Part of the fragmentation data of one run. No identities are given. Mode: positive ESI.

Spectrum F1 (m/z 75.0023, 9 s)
53.119=178
55.934=792
60.986=1000

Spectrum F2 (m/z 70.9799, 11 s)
53.039=449
53.132=109
56.964=186
68.964=391
70.981=1000

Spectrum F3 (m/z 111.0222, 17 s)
62.986=11
74.931=25
75.000=73
82.988=23
92.942=111
93.000=240
93.012=1000
93.060=12
101.954=99

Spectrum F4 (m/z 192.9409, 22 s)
118.939=91
128.961=48
132.903=94
146.937=401
146.978=289
147.029=92
147.070=38
160.975=191
172.931=164
174.920=173
174.963=136
174.991=429
175.024=118
192.943=1000

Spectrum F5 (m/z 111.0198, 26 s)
60.951=40
60.987=541
62.991=326
65.036=79
68.982=45
68.998=45
74.932=137
75.002=1000
78.984=259
78.995=140
80.987=56
84.958=40
90.996=49
93.002=572

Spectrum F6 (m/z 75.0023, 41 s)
50.973=108
75.002=1000

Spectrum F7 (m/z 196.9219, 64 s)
84.960=263
96.043=194
102.967=99
106.952=188
120.969=238
132.906=618
134.919=1000
134.958=406
146.960=601
150.965=276
164.970=180
168.968=98
178.883=134
178.908=568

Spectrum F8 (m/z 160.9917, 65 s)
56.941=665
68.982=1000
69.073=161
72.079=498
72.938=289
84.083=473
85.023=277
86.992=790
88.984=858
109.024=377
114.960=393
114.989=951
144.101=230
144.924=211

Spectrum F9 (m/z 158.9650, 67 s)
90.977=1000
122.944=208

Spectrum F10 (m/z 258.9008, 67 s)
122.924=485
123.027=6
123.118=45
190.913=453
190.972=8
226.938=82
240.914=87
240.946=27
241.057=27
258.902=1000

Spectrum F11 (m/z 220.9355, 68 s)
72.079=96
84.959=221
85.001=10
88.955=34
90.977=1000
167.003=14
173.996=17
177.118=131
184.987=118
185.013=17
185.127=93
186.110=180

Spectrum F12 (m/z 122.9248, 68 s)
56.990=141
62.979=354
64.998=170
75.000=1000
76.998=771
86.957=104
92.993=898
95.008=728
95.054=29
104.959=613

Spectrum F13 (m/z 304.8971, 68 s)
90.979=430
106.953=1000
237.078=58
237.260=200
241.075=43
262.015=173
286.979=734
287.168=244

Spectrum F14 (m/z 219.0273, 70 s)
82.945=533
94.982=215
108.900=87
112.994=422
119.984=666
124.988=541
128.944=1000
136.930=166
138.971=616
138.999=53
140.985=416
141.990=684
158.996=900
200.929=817

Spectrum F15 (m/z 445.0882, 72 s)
98.974=28
144.981=175
158.998=313
174.990=30
205.002=356
219.019=795
249.032=45
255.993=22
261.030=29
265.025=1000
266.032=31
267.027=29
279.040=620
399.078=30

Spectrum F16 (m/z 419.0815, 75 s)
143.019=150
155.020=171
160.994=93
173.028=179
178.997=151
184.982=60
185.031=153
203.040=901
221.004=99
233.051=390
238.982=106
239.017=1000
263.061=909
275.059=119

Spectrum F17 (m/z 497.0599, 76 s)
136.929=17
158.927=25
196.951=182
208.955=39
222.993=24
226.963=277
227.051=33
238.956=33
256.971=142
278.966=16
279.038=17
304.948=15
311.091=16
316.995=1000

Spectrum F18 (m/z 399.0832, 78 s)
127.039=286
154.981=359
158.998=999
174.002=772
180.972=393
189.008=1000
194.965=266
195.001=458
201.009=334
204.012=467
219.018=847
219.047=602
249.027=773
279.037=463

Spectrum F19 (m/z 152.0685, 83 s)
53.003=504
58.063=558
59.074=1000
60.988=467
68.978=165
73.025=174
97.991=251
98.974=796
108.043=159

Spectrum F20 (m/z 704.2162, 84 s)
61.028=16
85.028=40
127.040=25
145.048=19
182.034=20
191.040=74
200.046=109
261.026=19
272.066=114
281.073=700
362.100=1000
362.187=28
381.071=26
441.092=53

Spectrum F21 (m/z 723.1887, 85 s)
145.051=37
210.016=65
240.020=34
261.028=376
279.036=34
291.038=121
300.042=39
321.051=166
351.059=141
381.073=583
441.093=1000
453.087=65
471.098=26
552.137=78

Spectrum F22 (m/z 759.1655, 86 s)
243.024=50
254.993=46
261.029=269
291.039=107
303.043=51
321.049=156
351.058=47
381.070=307
382.068=53
417.049=958
418.057=75
441.094=1000
466.065=46
723.191=110

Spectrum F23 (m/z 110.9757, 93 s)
60.985=84
66.019=61
68.963=113
75.005=55
82.941=15
82.995=137
83.012=63
92.948=24
93.000=363
93.013=935
95.064=16
101.959=79
102.023=39
110.975=1000

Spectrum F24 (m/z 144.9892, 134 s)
84.960=536
88.933=144
88.977=5
98.987=117
99.018=6
101.006=93
101.987=88
112.987=81
116.929=144
122.074=12
127.906=10
135.928=181
136.009=90
144.992=1000

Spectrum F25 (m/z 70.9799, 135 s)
70.502=22
70.981=205
71.014=25
71.049=1000
71.083=10

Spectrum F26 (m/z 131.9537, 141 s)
70.007=173
70.998=169
84.958=244
85.962=487
92.993=427
97.956=289
99.936=238
101.939=1000
101.998=239
113.940=196
115.969=198
115.994=473
122.949=166
122.995=176

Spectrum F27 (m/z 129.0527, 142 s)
51.941=110
56.942=1000
56.964=165
68.983=287
68.996=283
72.936=274
74.933=191
83.009=329
84.960=410
85.012=293
97.004=794
100.933=219
109.021=209
124.952=100

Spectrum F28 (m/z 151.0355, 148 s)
86.954=289
101.009=84
105.982=300
114.991=238
118.991=203
119.007=214
122.947=66
123.013=106
130.048=82
132.906=455
132.958=690
132.969=451
133.026=125
151.035=1000

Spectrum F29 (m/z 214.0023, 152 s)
136.930=114
140.001=142
165.938=227
167.998=729
169.000=146
181.940=429
182.935=297
187.916=251
191.948=273
195.953=134
195.989=139
196.169=66
203.896=180
214.003=1000

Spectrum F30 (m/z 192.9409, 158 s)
84.960=226
128.968=125
129.018=206
131.951=207
139.914=132
146.975=247
147.028=365
147.041=215
156.925=124
157.013=149
160.955=80
174.973=98
175.023=496
192.940=1000

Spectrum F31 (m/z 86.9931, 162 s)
56.964=19
58.953=122
68.983=1000
69.027=15

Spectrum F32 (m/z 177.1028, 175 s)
84.959=194
98.982=28
101.941=35
130.966=883
131.157=17
131.967=49
140.924=31
140.960=37
144.990=104
158.969=67
158.995=62
159.019=14
160.944=99
177.102=1000

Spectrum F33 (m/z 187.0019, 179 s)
56.965=130
82.925=189
83.023=126
97.051=276
108.969=159
118.918=163
124.905=255
124.964=262
124.988=390
136.930=1000
138.979=550
140.921=161
155.916=135
172.885=181

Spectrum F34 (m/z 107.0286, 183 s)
59.007=581
60.988=41
63.001=36
70.978=189
74.928=31
75.002=1000
75.048=13
77.019=132
88.951=300
89.016=104
107.028=230

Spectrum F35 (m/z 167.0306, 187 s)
74.929=128
84.961=359
88.952=164
106.973=100
116.996=377
119.011=1000
120.954=298
130.948=114
135.006=248
135.022=101
136.986=132
137.011=229
138.964=191
149.021=742

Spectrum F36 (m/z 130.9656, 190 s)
84.960=1000
86.975=39
114.952=15
130.965=261

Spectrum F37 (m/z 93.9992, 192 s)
60.986=27
70.978=66
73.048=419
76.005=45
94.000=1000

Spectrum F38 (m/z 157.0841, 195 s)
100.931=43
112.990=61
113.011=12
124.977=22
138.964=28
139.001=72
139.016=52
157.083=1000

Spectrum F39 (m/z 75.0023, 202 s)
50.357=57
65.977=1000
75.001=869

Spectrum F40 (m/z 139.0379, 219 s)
62.928=54
84.960=90
101.006=58
102.968=85
106.956=100
107.027=91
107.071=52
107.976=59
115.994=69
120.981=187
121.004=113
121.031=96
121.045=59
139.038=1000

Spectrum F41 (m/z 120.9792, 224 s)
56.942=12
61.039=30
70.979=17
84.960=835
85.004=10
86.953=13
88.954=310
93.012=204
102.950=17
102.970=1000
103.007=196
111.948=22
120.977=107

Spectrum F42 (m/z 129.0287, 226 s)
55.934=117
56.943=776
68.981=490
68.995=324
76.997=329
79.012=302
82.960=198
83.011=263
84.078=144
84.961=371
97.004=1000
100.932=195
100.952=221
109.025=295

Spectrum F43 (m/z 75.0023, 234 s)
50.045=70
66.042=19
75.003=1000

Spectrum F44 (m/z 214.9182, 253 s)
164.963=21
168.979=44
178.909=48
182.895=27
182.934=78
196.926=16
196.986=134
198.937=141
204.940=76
210.862=18
214.918=1000

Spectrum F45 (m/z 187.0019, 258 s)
58.959=126
84.961=134
95.010=115
106.953=737
110.955=227
118.924=120
124.964=523
136.929=1000
136.983=151
138.980=958
148.943=287
154.970=209
168.992=378
172.979=123

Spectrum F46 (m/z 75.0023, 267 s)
50.972=208
60.986=94
61.019=7
65.978=268
66.020=13
66.480=285
75.003=1000

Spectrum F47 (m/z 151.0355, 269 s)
60.988=81
84.956=78
86.955=340
86.965=176
86.993=138
88.998=145
103.014=1000
118.939=96
119.011=170
120.949=75
122.952=145
122.988=170
132.899=111
133.026=440

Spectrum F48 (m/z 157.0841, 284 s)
55.055=778
74.930=1000
74.963=51
84.959=788
86.887=265
117.926=901
138.962=413
138.981=646
139.005=123
139.028=61
157.082=271

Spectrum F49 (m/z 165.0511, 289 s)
56.941=495
57.942=189
68.983=377
84.960=305
86.953=744
88.968=1000
99.949=237
100.932=816
101.008=327
103.014=738
116.995=380
117.030=183
132.903=392
146.961=789

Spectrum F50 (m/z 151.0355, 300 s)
56.963=112
60.988=190
75.002=96
86.990=124
88.951=104
88.999=607
93.003=107
101.007=131
103.013=1000
116.946=112
118.962=182
119.011=468
123.078=218
133.023=342

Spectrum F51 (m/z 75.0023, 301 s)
65.975=340
75.002=1000

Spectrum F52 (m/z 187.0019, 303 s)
84.957=334
85.007=20
125.007=170
125.029=17
136.931=392
136.975=12
140.985=126
154.982=157
156.918=133
168.941=213
168.956=765
169.027=12
169.050=70
187.001=1000

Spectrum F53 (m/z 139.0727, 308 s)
74.932=64
83.086=44
88.954=184
89.017=46
101.008=42
106.959=54
107.028=74
115.982=36
120.977=143
121.004=37
121.042=58
130.021=51
133.976=101
139.073=1000

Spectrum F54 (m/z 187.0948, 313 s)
84.959=29
127.872=5
136.932=174
140.948=15
151.074=51
154.944=10
161.933=22
168.956=125
168.992=104
170.987=95
177.921=30
187.095=1000

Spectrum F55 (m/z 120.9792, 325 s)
61.040=46
75.001=37
84.960=533
88.953=1000
88.990=31
90.993=23
91.009=45
93.013=279
94.943=61
101.007=37
102.971=880
103.006=333
104.977=60
120.979=258

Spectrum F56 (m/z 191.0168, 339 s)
55.000=397
55.020=353
84.959=484
112.987=201
114.991=468
128.945=151
144.959=264
144.993=222
154.968=331
158.938=499
158.968=361
163.015=196
170.933=346
172.937=1000

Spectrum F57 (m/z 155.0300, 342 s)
63.001=67
64.997=65
75.001=37
76.998=68
80.994=58
84.960=74
92.992=277
95.009=1000
106.954=155
106.995=49
119.010=57
123.002=167
124.963=90
137.008=109

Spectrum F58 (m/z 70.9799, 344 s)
70.981=312
71.013=12
71.049=1000
71.090=10
71.240=13

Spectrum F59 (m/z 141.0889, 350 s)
56.963=169
58.957=247
64.997=258
76.927=158
79.013=1000
90.975=259
96.998=114
109.023=176
110.934=300
115.971=503

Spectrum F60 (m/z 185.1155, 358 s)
84.958=110
106.974=121
118.940=171
119.961=157
120.962=112
122.969=450
125.004=97
135.020=226
136.985=1000
148.957=111
152.981=198
166.995=371
167.046=92
185.115=249

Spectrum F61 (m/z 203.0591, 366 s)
58.063=54
84.959=511
100.993=193
115.005=82
120.952=98
122.967=252
128.985=191
136.945=94
136.983=203
138.962=58
139.042=114
152.980=1000
166.993=244
170.991=181

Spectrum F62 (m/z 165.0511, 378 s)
56.941=425
68.982=325
84.961=328
86.953=215
88.914=178
88.968=1000
91.055=145
100.932=632
101.008=237
103.012=393
117.029=182
133.023=141
146.959=282
147.001=209

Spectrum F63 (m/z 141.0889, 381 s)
58.062=94
76.930=243
76.999=750
77.040=28
79.014=518
99.053=88
108.939=559
108.979=22
109.025=1000
109.060=44
122.913=753
122.948=267

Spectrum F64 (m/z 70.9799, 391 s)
70.981=118
71.004=6
71.049=1000
71.087=28

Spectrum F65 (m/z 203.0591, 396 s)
56.965=121
62.991=51
84.960=207
99.961=59
100.990=132
120.954=170
122.970=380
128.934=131
136.984=312
138.963=253
152.979=1000
153.053=60
166.909=129
166.996=182

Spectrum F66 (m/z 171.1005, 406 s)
69.068=25
100.950=51
120.951=95
122.967=23
134.941=54
138.950=99
139.017=118
141.008=34
142.926=22
152.950=35
152.980=583
153.032=688
161.955=31
171.099=1000

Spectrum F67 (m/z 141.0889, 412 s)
54.928=27
56.963=16
79.014=1000
81.031=242
90.960=321
93.965=73
96.926=82
102.967=52
108.976=94
109.027=90
120.954=19
122.913=92
122.948=81
134.939=141

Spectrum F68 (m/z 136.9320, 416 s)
88.963=109
92.965=204
96.937=71
102.968=102
105.983=100
106.994=76
108.938=113
108.989=65
118.920=100
118.954=124
118.987=145
119.009=70
134.937=74
136.932=1000

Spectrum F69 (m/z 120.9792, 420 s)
61.041=49
64.977=66
74.999=83
84.961=602
85.036=11
88.953=1000
90.996=69
93.014=346
96.932=67
102.971=430
103.007=237
103.035=116
111.987=122
120.977=564

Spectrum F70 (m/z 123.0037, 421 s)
66.981=121
68.981=59
84.957=37
86.993=71
90.903=99
90.958=19
90.982=95
95.009=398
106.965=185
107.001=12
108.930=76
113.959=43
123.004=1000

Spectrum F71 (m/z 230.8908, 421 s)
56.964=60
82.999=131
84.959=1000
124.990=56
139.111=49
152.900=86
154.949=68
156.888=53
166.957=93
182.934=103
194.913=51
194.938=97
198.940=183
212.943=86

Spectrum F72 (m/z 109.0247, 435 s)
76.927=68
79.015=167
79.056=5
83.998=25
84.959=116
85.964=44
88.970=85
90.978=17
95.010=140
101.008=89
107.007=79
107.024=53
109.025=1000

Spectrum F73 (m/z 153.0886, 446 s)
62.984=85
84.960=434
88.953=1000
90.993=63
102.948=133
103.003=79
104.958=151
105.011=246
108.946=70
111.928=59
120.954=120
121.005=220
122.969=170
134.934=89

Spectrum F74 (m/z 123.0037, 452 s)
75.002=80
84.958=47
86.958=11
90.980=116
92.990=41
95.008=359
95.048=10
104.961=76
105.126=8
106.980=30
113.972=140
116.983=79
117.038=6
123.004=1000

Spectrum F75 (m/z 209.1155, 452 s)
51.940=198
123.082=167
128.970=238
144.931=343
146.959=262
146.978=148
161.035=152
170.934=313
172.933=207
172.953=169
177.025=216
180.923=193
198.935=289
209.116=1000

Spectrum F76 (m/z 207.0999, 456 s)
84.958=1000
112.986=673
132.884=682
138.979=492
142.978=623
143.893=470
146.100=710
156.886=667
156.968=498
160.970=374
162.950=582
170.990=392
174.966=746
189.142=587

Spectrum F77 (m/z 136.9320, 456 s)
71.052=84
80.947=170
80.991=86
90.951=106
92.965=29
108.926=59
108.957=37
111.013=87
118.923=57
118.986=27
119.010=1000
120.976=112
127.994=279
136.930=860

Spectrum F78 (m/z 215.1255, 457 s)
84.959=463
96.929=75
136.932=589
140.915=517
143.003=111
150.986=57
152.973=156
155.991=68
158.923=124
162.944=119
164.959=289
170.926=363
182.969=70
215.126=1000

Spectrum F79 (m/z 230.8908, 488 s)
84.960=202
120.079=45
124.989=56
166.963=86
171.000=138
184.975=90
185.044=39
198.941=1000
198.983=388
199.024=56
204.930=50
213.004=170
221.950=71
230.894=400

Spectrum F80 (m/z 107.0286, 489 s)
74.932=50
74.973=33
75.004=88
77.017=235
77.048=18
84.960=72
84.978=11
88.953=129
88.974=14
89.020=82
107.029=1000

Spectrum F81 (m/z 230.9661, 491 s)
84.960=1000
120.979=128
128.000=116
138.964=73
154.951=131
156.889=253
157.085=123
171.100=147
180.974=288
180.993=209
182.934=284
193.015=92
194.912=249
198.941=454

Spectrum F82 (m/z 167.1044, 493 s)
75.000=149
84.960=1000
88.953=920
92.958=179
95.083=168
102.937=125
105.018=199
106.973=205
116.932=124
120.953=266
134.945=176
136.980=187
148.968=127
149.009=129

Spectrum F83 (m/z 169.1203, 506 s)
90.949=1000
93.012=677
95.010=356
103.014=365
104.924=539
113.961=385
118.919=191
119.006=581
133.026=402
134.900=377
136.932=415
137.890=195
151.072=399
169.119=902

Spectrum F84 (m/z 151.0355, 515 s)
73.002=133
84.960=137
86.962=610
88.966=140
89.000=516
91.053=239
103.015=1000
103.950=132
116.927=163
118.966=422
119.010=187
121.010=146
122.971=140
133.025=250

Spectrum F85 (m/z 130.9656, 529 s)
56.046=13
84.959=1000
85.006=16
86.970=44
92.974=58
99.042=16
102.993=38
116.943=47
130.964=456

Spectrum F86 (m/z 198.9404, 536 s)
84.960=1000
116.960=121
119.008=195
120.953=178
122.970=172
134.892=129
134.944=173
135.018=162
136.984=530
137.037=198
138.960=156
149.008=119
150.999=117
166.957=407

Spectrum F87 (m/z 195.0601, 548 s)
61.039=98
84.960=183
116.984=33
130.966=107
148.958=47
149.011=66
159.017=36
162.939=122
162.957=62
162.991=306
163.975=38
176.965=83
177.032=121
195.063=1000

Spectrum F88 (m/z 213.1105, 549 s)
70.979=200
84.959=1000
88.998=269
116.930=275
125.096=184
139.017=281
141.927=194
142.986=224
150.961=182
151.922=200
163.019=323
180.943=248
195.102=203
204.941=206

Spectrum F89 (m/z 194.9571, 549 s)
58.064=75
67.004=41
84.960=1000
88.952=47
116.985=47
133.007=99
134.943=87
136.048=39
139.953=51
147.021=83
148.958=117
176.992=56
177.028=119
187.941=62

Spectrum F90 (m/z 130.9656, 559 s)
69.068=103
84.960=1000
84.993=13
86.972=66
100.989=32
102.016=50
102.951=38
130.964=389

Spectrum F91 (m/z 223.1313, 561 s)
84.960=1000
100.971=181
109.013=256
142.929=405
152.091=422
160.980=246
172.876=170
172.933=426
172.953=311
172.974=211
186.971=210
188.108=368
190.969=224
204.985=233

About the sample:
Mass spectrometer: 6545 Q-TOF LC/MS
Run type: blank
Title: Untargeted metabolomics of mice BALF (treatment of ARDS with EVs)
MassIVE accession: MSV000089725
